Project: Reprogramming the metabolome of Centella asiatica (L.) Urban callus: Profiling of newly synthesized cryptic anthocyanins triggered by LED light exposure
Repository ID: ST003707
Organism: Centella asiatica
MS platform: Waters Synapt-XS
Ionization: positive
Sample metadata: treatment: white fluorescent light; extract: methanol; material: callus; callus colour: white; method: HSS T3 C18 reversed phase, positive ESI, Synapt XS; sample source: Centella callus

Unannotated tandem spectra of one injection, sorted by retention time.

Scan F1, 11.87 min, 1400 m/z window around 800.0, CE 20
```
137.1455 = 100.00
249.0816 = 59.57
```

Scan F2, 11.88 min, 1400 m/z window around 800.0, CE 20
```
137.1445 = 100.00
249.0789 = 59.23
```

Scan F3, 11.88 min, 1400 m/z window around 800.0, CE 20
```
137.1441 = 100.00
249.0856 = 37.23
249.0697 = 25.17
425.2098 = 19.31
425.2238 = 13.79
425.1936 = 10.00
```

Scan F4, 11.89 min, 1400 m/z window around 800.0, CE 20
```
137.1451 = 100.00
249.0705 = 48.85
249.0807 = 48.85
```

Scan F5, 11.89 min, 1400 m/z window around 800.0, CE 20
```
137.1439 = 100.00
425.2202 = 40.72
425.2331 = 36.43
425.2000 = 19.29
```

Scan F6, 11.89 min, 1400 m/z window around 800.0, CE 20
```
137.1437 = 100.00
249.0827 = 89.01
425.2138 = 34.84
249.0920 = 34.20
425.2306 = 20.64
```

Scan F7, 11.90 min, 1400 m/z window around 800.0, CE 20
```
137.1446 = 100.00
249.0863 = 52.20
```

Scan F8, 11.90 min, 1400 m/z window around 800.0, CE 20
```
137.1441 = 100.00
```

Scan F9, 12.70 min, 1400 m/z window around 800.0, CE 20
```
242.3040 = 100.00
242.3163 = 56.05
```

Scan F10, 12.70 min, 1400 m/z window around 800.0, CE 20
```
242.3060 = 100.00
```

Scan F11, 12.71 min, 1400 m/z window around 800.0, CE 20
```
242.3065 = 100.00
```

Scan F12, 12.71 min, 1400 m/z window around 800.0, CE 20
```
242.3065 = 100.00
242.3174 = 91.06
```

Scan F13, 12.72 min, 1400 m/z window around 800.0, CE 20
```
242.3119 = 100.00
```

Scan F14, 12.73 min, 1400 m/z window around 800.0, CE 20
```
124.1000 = 100.00
```

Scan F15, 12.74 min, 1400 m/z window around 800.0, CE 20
```
242.3059 = 100.00
```

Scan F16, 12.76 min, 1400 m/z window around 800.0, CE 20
```
240.2471 = 100.00
```

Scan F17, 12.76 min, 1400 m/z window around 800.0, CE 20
```
240.2528 = 100.00
```

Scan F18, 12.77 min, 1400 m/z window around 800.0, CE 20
```
240.2487 = 100.00
240.2639 = 47.02
```

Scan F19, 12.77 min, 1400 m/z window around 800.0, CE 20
```
124.0963 = 100.00
240.2549 = 69.34
```

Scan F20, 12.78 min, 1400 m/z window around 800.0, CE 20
```
240.2515 = 100.00
240.2659 = 78.81
240.2387 = 69.68
```

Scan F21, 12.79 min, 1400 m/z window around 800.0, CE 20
```
240.2548 = 100.00
```

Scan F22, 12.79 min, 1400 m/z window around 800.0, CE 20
```
240.2528 = 100.00
```

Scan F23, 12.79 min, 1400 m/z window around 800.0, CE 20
```
240.2494 = 100.00
```

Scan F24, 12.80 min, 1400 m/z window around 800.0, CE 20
```
240.2513 = 100.00
```

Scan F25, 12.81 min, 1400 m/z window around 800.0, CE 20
```
158.1697 = 100.00
```

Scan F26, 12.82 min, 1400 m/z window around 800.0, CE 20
```
158.1698 = 100.00
```

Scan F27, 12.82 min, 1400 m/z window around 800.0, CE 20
```
158.1676 = 100.00
```

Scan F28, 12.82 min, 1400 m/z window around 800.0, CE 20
```
158.1711 = 100.00
```

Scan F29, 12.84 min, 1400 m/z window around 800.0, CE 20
```
158.1705 = 100.00
```

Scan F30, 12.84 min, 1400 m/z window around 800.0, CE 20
```
158.1651 = 100.00
158.1722 = 92.68
```

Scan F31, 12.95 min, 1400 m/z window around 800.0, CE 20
```
124.0979 = 100.00
```

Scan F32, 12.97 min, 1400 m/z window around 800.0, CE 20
```
124.0954 = 100.00
```

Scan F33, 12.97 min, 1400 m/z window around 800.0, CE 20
```
124.0988 = 100.00
```

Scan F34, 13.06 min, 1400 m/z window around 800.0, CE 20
```
124.0922 = 100.00
124.0968 = 83.98
```

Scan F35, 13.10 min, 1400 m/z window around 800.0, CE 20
```
124.0987 = 100.00
```

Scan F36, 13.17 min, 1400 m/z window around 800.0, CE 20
```
124.0994 = 100.00
```

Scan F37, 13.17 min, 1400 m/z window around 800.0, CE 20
```
124.1003 = 100.00
```

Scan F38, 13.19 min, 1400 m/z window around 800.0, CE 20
```
124.0961 = 100.00
```

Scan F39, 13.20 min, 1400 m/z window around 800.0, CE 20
```
124.0990 = 100.00
```

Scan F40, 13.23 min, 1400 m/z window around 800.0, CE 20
```
124.0990 = 100.00
```
